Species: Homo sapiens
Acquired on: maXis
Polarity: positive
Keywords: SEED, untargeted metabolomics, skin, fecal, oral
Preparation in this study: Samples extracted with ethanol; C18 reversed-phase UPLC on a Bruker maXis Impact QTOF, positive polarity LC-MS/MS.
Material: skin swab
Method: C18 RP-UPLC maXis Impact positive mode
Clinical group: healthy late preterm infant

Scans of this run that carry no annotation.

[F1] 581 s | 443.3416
<pre>
441.3185 -> 8
443.3373 -> 100
</pre>

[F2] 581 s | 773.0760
<pre>
115.0771 -> 27
117.0917 -> 26
157.1054 -> 13
175.1349 -> 16
387.2388 -> 16
389.2587 -> 26
447.2994 -> 33
505.3394 -> 31
563.3803 -> 30
621.4216 -> 24
622.4287 -> 12
679.4664 -> 19
737.5071 -> 16
771.5226 -> 100
</pre>

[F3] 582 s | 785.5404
<pre>
115.0793 -> 10
117.0922 -> 13
337.1174 -> 8
679.4689 -> 6
725.8404 -> 8
737.5225 -> 7
785.5389 -> 100
</pre>

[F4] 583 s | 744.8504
<pre>
203.0922 -> 12
204.0964 -> 10
337.1077 -> 12
409.7768 -> 9
744.8488 -> 100
</pre>

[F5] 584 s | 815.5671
<pre>
117.0933 -> 3
337.1034 -> 3
389.2578 -> 2
447.2966 -> 1
505.3349 -> 1
563.3860 -> 2
621.4229 -> 2
737.5051 -> 2
815.5676 -> 100
</pre>

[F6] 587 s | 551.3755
<pre>
174.0734 -> 13
203.0963 -> 4
204.0957 -> 6
232.1147 -> 8
247.0497 -> 6
249.0651 -> 6
282.2787 -> 4
337.1093 -> 7
551.3735 -> 100
</pre>

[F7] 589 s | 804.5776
<pre>
115.0760 -> 40
117.0924 -> 93
157.1240 -> 32
175.1340 -> 58
186.1255 -> 32
389.2542 -> 88
447.2981 -> 100
448.3002 -> 30
505.3409 -> 80
563.3832 -> 91
621.4243 -> 69
679.4671 -> 59
737.5096 -> 63
795.5504 -> 35
</pre>

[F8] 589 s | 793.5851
<pre>
87.0463 -> 19
99.0815 -> 26
108.0869 -> 92
115.0763 -> 55
117.0920 -> 100
137.1080 -> 43
157.1237 -> 52
166.1291 -> 28
175.1349 -> 76
233.1781 -> 43
251.1870 -> 10
291.2240 -> 12
309.2302 -> 13
367.2714 -> 11
</pre>

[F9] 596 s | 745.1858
<pre>
99.0814 -> 3
117.0927 -> 4
175.1348 -> 4
261.1357 -> 5
389.2562 -> 3
467.3151 -> 4
496.3329 -> 3
525.3560 -> 6
745.1843 -> 100
</pre>

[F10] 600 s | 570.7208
<pre>
117.0896 -> 2
174.0747 -> 6
203.0954 -> 5
204.0937 -> 3
209.0309 -> 3
231.0522 -> 2
232.1155 -> 5
249.0612 -> 3
261.1322 -> 3
371.2409 -> 2
423.1981 -> 3
539.2730 -> 2
563.3754 -> 4
570.7217 -> 100
</pre>

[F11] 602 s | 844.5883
<pre>
115.0763 -> 1
117.0916 -> 1
175.1348 -> 2
233.1754 -> 1
389.2580 -> 2
447.2956 -> 2
505.3445 -> 1
563.3837 -> 2
621.4178 -> 2
679.4651 -> 2
680.4641 -> 1
737.5057 -> 1
795.5514 -> 1
844.5887 -> 100
</pre>

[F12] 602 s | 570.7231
<pre>
174.0757 -> 2
175.0709 -> 2
203.0947 -> 4
232.1173 -> 6
249.0678 -> 3
337.1128 -> 2
365.1396 -> 2
481.2305 -> 2
570.7225 -> 100
</pre>

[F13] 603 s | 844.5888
<pre>
117.0921 -> 1
175.1343 -> 1
186.1248 -> 1
244.1662 -> 1
337.0969 -> 1
338.1132 -> 1
389.2513 -> 1
447.2939 -> 3
448.3050 -> 1
505.3448 -> 2
621.4246 -> 1
622.4274 -> 1
679.4675 -> 2
844.5867 -> 100
</pre>

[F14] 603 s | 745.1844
<pre>
117.0926 -> 4
233.1795 -> 3
438.2977 -> 3
467.3212 -> 3
745.1840 -> 100
</pre>

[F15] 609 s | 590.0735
<pre>
174.0725 -> 4
232.1179 -> 4
590.0693 -> 100
</pre>

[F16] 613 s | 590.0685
<pre>
155.0793 -> 1
174.0732 -> 3
175.0711 -> 2
203.0965 -> 2
232.1159 -> 2
233.1122 -> 2
234.1124 -> 1
249.0644 -> 2
261.1366 -> 2
380.7431 -> 1
389.2529 -> 1
447.2969 -> 1
563.3848 -> 1
590.0692 -> 100
</pre>

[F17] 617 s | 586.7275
<pre>
117.0930 -> 68
155.0807 -> 50
174.0735 -> 98
203.0937 -> 75
232.1117 -> 76
261.1391 -> 61
389.2539 -> 51
409.2700 -> 47
438.2918 -> 41
447.3017 -> 100
448.3022 -> 51
505.3387 -> 56
558.0211 -> 99
563.3845 -> 40
</pre>

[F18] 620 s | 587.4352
<pre>
87.0454 -> 45
99.0836 -> 45
117.0906 -> 100
155.0812 -> 83
157.1247 -> 43
174.0681 -> 88
175.1334 -> 51
232.1169 -> 97
233.1787 -> 49
558.0175 -> 99
</pre>

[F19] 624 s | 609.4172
<pre>
117.0902 -> 1
155.0790 -> 1
174.0724 -> 4
175.0953 -> 1
203.0945 -> 2
232.1136 -> 2
233.1125 -> 1
249.0634 -> 2
261.1364 -> 2
380.2455 -> 1
389.2530 -> 2
505.3378 -> 2
563.3784 -> 2
609.4169 -> 100
</pre>

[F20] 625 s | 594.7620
<pre>
87.0456 -> 27
99.0804 -> 18
108.0869 -> 100
115.0766 -> 37
117.0924 -> 78
137.1069 -> 46
157.1225 -> 44
166.1292 -> 45
175.1341 -> 67
233.1773 -> 40
389.2538 -> 57
447.2967 -> 76
505.3397 -> 54
563.3835 -> 56
</pre>

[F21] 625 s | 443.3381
<pre>
441.3242 -> 7
443.3383 -> 100
</pre>

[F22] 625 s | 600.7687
<pre>
117.0911 -> 50
175.1354 -> 34
371.2424 -> 34
380.2475 -> 63
389.2542 -> 73
409.2680 -> 83
409.7702 -> 30
438.2895 -> 76
438.7907 -> 35
447.2959 -> 100
467.3146 -> 71
496.3334 -> 32
505.3408 -> 47
563.3831 -> 31
</pre>

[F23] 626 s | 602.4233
<pre>
117.0919 -> 36
313.2002 -> 36
351.2307 -> 32
371.2420 -> 37
380.2470 -> 75
389.2535 -> 74
409.2673 -> 76
438.2908 -> 53
447.2962 -> 100
467.3127 -> 67
467.8144 -> 45
496.3320 -> 39
505.3354 -> 46
563.3811 -> 39
</pre>

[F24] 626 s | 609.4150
<pre>
155.0797 -> 1
174.0732 -> 2
175.1371 -> 1
203.0935 -> 1
232.1156 -> 2
249.0672 -> 1
261.1336 -> 1
389.2540 -> 2
438.2912 -> 2
447.2933 -> 1
496.3354 -> 1
505.3347 -> 1
563.3768 -> 1
609.4159 -> 100
</pre>

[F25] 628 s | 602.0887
<pre>
117.0912 -> 53
351.2264 -> 46
371.2422 -> 38
380.2491 -> 76
389.2521 -> 97
409.2701 -> 100
409.7711 -> 37
438.2922 -> 77
438.7944 -> 48
447.2978 -> 85
467.3109 -> 71
467.8145 -> 37
496.3346 -> 45
505.3390 -> 56
</pre>

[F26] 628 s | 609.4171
<pre>
117.0940 -> 1
155.0814 -> 1
174.0718 -> 3
203.0939 -> 2
204.0911 -> 1
232.1184 -> 2
249.0638 -> 1
365.1436 -> 2
389.2577 -> 2
447.2954 -> 2
467.3102 -> 2
505.3431 -> 1
563.3842 -> 2
609.4152 -> 100
</pre>

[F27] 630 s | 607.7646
<pre>
117.0913 -> 32
155.0792 -> 57
174.0724 -> 38
175.1325 -> 37
203.0942 -> 47
232.1142 -> 100
233.1200 -> 28
247.0490 -> 27
389.2532 -> 44
423.1982 -> 24
438.2950 -> 40
447.2918 -> 46
505.3367 -> 27
563.3826 -> 26
</pre>

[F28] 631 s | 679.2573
<pre>
288.8804 -> 5
337.1083 -> 38
338.1145 -> 7
365.1381 -> 100
366.1433 -> 20
677.4146 -> 8
</pre>

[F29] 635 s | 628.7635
<pre>
115.0777 -> 2
117.0908 -> 3
155.0800 -> 3
175.0703 -> 2
203.0952 -> 2
232.1146 -> 1
290.1682 -> 1
438.2789 -> 2
447.2982 -> 3
505.3420 -> 3
563.3929 -> 2
621.4210 -> 2
625.0447 -> 2
628.7635 -> 100
</pre>

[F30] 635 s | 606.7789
<pre>
87.0455 -> 45
99.0807 -> 34
108.0874 -> 33
115.0761 -> 30
117.0922 -> 100
157.1019 -> 15
157.1256 -> 24
174.0703 -> 23
175.1339 -> 72
184.0783 -> 15
190.9022 -> 17
233.1088 -> 15
233.1739 -> 20
438.7922 -> 17
</pre>

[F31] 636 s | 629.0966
<pre>
117.0930 -> 2
204.0903 -> 1
249.0630 -> 2
286.8823 -> 2
380.2533 -> 1
389.2587 -> 2
438.2921 -> 2
438.7939 -> 2
447.3011 -> 2
467.3076 -> 2
496.3291 -> 2
505.3397 -> 1
621.4344 -> 2
629.0988 -> 100
</pre>

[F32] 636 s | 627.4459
<pre>
174.0725 -> 12
175.1322 -> 7
203.0928 -> 8
232.1164 -> 9
249.0648 -> 6
380.7463 -> 7
409.2704 -> 7
448.3035 -> 6
542.0142 -> 8
563.3842 -> 6
621.4270 -> 7
624.0381 -> 100
624.3779 -> 8
625.0383 -> 16
</pre>

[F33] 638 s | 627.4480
<pre>
117.0917 -> 12
174.0726 -> 14
203.0940 -> 19
232.1151 -> 13
389.2535 -> 11
447.2917 -> 10
467.3104 -> 10
496.3354 -> 10
505.3381 -> 9
542.0049 -> 9
563.3662 -> 9
621.4234 -> 11
624.0365 -> 100
625.0446 -> 14
</pre>

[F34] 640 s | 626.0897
<pre>
478.9938 -> 4
540.0131 -> 4
541.0110 -> 9
559.0211 -> 3
622.0328 -> 11
623.0363 -> 100
624.0377 -> 21
</pre>

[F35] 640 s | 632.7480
<pre>
286.8882 -> 3
628.7620 -> 5
629.0991 -> 60
629.4321 -> 100
629.7654 -> 58
630.1003 -> 18
630.4331 -> 5
</pre>

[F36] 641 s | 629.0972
<pre>
117.0937 -> 1
175.0704 -> 1
203.0953 -> 1
313.1998 -> 1
380.2528 -> 1
389.2515 -> 1
409.2681 -> 2
438.2905 -> 2
447.2972 -> 2
467.3111 -> 1
505.3357 -> 1
563.3826 -> 2
621.4171 -> 2
629.0975 -> 100
</pre>

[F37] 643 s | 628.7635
<pre>
117.0926 -> 1
155.0788 -> 1
175.0674 -> 1
203.0944 -> 2
389.2540 -> 2
409.2725 -> 2
438.2825 -> 1
447.2968 -> 2
467.3077 -> 1
505.3382 -> 2
563.3832 -> 2
621.4247 -> 2
622.4269 -> 1
628.7625 -> 100
</pre>

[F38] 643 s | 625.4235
<pre>
477.9910 -> 4
540.0097 -> 11
558.0208 -> 3
622.0325 -> 100
623.0356 -> 24
</pre>

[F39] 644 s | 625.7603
<pre>
393.9750 -> 4
415.9775 -> 3
455.9892 -> 3
475.9960 -> 5
477.9940 -> 7
540.0109 -> 14
541.0123 -> 9
558.0218 -> 5
622.0331 -> 91
623.0357 -> 100
624.0386 -> 18
</pre>

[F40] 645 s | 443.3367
<pre>
399.2379 -> 5
441.3257 -> 11
443.3381 -> 100
</pre>

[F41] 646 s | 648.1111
<pre>
337.1064 -> 99
338.1079 -> 13
621.4201 -> 5
648.1090 -> 100
</pre>

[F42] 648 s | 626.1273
<pre>
540.0070 -> 3
541.0110 -> 10
622.0313 -> 11
623.0351 -> 100
623.3789 -> 3
624.0372 -> 20
</pre>

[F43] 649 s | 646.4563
<pre>
155.0781 -> 31
261.1379 -> 18
337.1066 -> 100
380.2480 -> 20
389.2513 -> 34
409.2630 -> 18
438.2892 -> 49
447.2958 -> 32
467.3172 -> 36
496.3334 -> 27
505.3394 -> 23
525.3566 -> 21
563.3830 -> 41
621.4236 -> 25
</pre>

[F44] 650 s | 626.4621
<pre>
117.0907 -> 3
478.9942 -> 3
540.0072 -> 3
541.0100 -> 9
559.0238 -> 5
622.0289 -> 3
623.0358 -> 100
624.0374 -> 26
</pre>

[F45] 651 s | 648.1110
<pre>
117.0920 -> 2
174.0738 -> 2
203.0941 -> 2
337.1074 -> 10
338.1123 -> 2
380.2433 -> 2
389.2553 -> 2
409.2695 -> 2
438.2919 -> 2
447.2988 -> 2
467.3131 -> 2
563.3837 -> 3
621.4204 -> 3
648.1105 -> 100
</pre>

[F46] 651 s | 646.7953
<pre>
155.0797 -> 33
175.1352 -> 26
203.0918 -> 32
261.1357 -> 37
337.1055 -> 100
389.2552 -> 37
409.2639 -> 25
438.2909 -> 24
447.2959 -> 39
496.3353 -> 37
505.3391 -> 35
525.3536 -> 24
563.3807 -> 40
621.4254 -> 44
</pre>

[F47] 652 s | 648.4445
<pre>
203.0934 -> 2
337.1074 -> 8
380.2487 -> 2
389.2554 -> 2
409.2667 -> 2
438.2896 -> 2
447.2999 -> 2
467.8138 -> 1
496.3318 -> 2
496.8417 -> 1
505.3381 -> 3
563.3791 -> 2
621.4200 -> 3
648.4449 -> 100
</pre>

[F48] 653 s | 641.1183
<pre>
117.0917 -> 54
351.2274 -> 37
371.2413 -> 40
380.2470 -> 70
389.2544 -> 79
409.2698 -> 75
409.7694 -> 39
438.2914 -> 97
438.7953 -> 44
447.2942 -> 100
467.3122 -> 91
467.8113 -> 48
505.3365 -> 58
563.3786 -> 41
</pre>

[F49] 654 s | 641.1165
<pre>
117.0920 -> 44
313.2005 -> 54
351.2297 -> 41
380.2493 -> 86
389.2534 -> 85
409.2682 -> 91
409.7692 -> 46
438.2905 -> 88
447.2939 -> 90
467.3104 -> 100
467.8138 -> 41
496.3326 -> 67
525.3537 -> 39
621.4186 -> 44
</pre>

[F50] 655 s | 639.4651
<pre>
117.0926 -> 58
351.2278 -> 54
380.2480 -> 82
389.2536 -> 78
409.2667 -> 100
409.7684 -> 46
438.2917 -> 85
438.7924 -> 43
447.2957 -> 97
467.3099 -> 90
467.8139 -> 52
496.3329 -> 66
505.3398 -> 54
525.3514 -> 44
</pre>

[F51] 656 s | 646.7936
<pre>
174.0742 -> 39
203.0946 -> 56
337.1062 -> 100
371.2442 -> 34
380.2460 -> 40
389.2556 -> 59
409.2687 -> 54
438.2869 -> 41
447.2952 -> 62
467.3139 -> 61
505.3362 -> 73
525.3570 -> 48
563.3805 -> 50
621.4186 -> 66
</pre>

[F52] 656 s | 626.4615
<pre>
117.0908 -> 6
175.1329 -> 4
477.9912 -> 4
478.9944 -> 3
541.0101 -> 10
559.0223 -> 4
622.0356 -> 4
622.9439 -> 3
623.0355 -> 100
623.3805 -> 5
624.0366 -> 27
</pre>

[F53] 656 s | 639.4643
<pre>
117.0919 -> 68
157.1039 -> 40
371.2435 -> 40
380.2484 -> 52
389.2540 -> 72
409.2701 -> 100
409.7710 -> 47
438.2892 -> 98
447.2960 -> 94
467.3092 -> 79
467.8118 -> 52
496.3316 -> 59
505.3338 -> 65
525.3552 -> 39
</pre>

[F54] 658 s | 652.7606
<pre>
249.0645 -> 5
337.0626 -> 5
337.1075 -> 100
338.1081 -> 16
365.1447 -> 6
389.2581 -> 4
481.2396 -> 4
621.4228 -> 6
648.7784 -> 10
649.1138 -> 60
649.4472 -> 60
649.7794 -> 12
650.1218 -> 8
652.7634 -> 7
</pre>

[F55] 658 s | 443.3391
<pre>
115.9640 -> 5
333.1122 -> 5
399.2393 -> 5
441.3249 -> 13
443.3390 -> 100
</pre>

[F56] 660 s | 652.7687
<pre>
209.0361 -> 5
232.1137 -> 5
305.0893 -> 5
337.1069 -> 100
338.1102 -> 18
447.2937 -> 5
539.2777 -> 5
621.4149 -> 5
648.7778 -> 6
649.1140 -> 36
649.4509 -> 30
649.7879 -> 11
650.1124 -> 5
652.7726 -> 4
</pre>

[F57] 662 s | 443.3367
<pre>
389.1697 -> 10
441.3155 -> 5
443.3365 -> 100
</pre>

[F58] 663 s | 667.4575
<pre>
157.1021 -> 3
232.1148 -> 3
261.1364 -> 4
380.2458 -> 2
389.2495 -> 3
390.2533 -> 3
409.2700 -> 4
447.3090 -> 3
496.8289 -> 3
558.0210 -> 3
563.3738 -> 3
621.4119 -> 4
664.4724 -> 4
667.4564 -> 100
</pre>

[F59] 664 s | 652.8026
<pre>
108.0862 -> 9
117.0908 -> 11
157.1249 -> 8
166.1273 -> 5
175.1323 -> 10
233.1750 -> 5
337.1063 -> 100
338.1110 -> 15
389.2513 -> 10
505.3418 -> 7
563.3820 -> 8
621.4201 -> 6
649.1130 -> 9
649.4460 -> 19
</pre>

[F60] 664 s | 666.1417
<pre>
174.0752 -> 49
175.1341 -> 57
261.1364 -> 43
389.2528 -> 51
409.2680 -> 73
409.7682 -> 51
438.2932 -> 50
447.2953 -> 100
467.3101 -> 49
505.3351 -> 49
525.3539 -> 58
563.3857 -> 56
663.4767 -> 73
664.4712 -> 40
</pre>
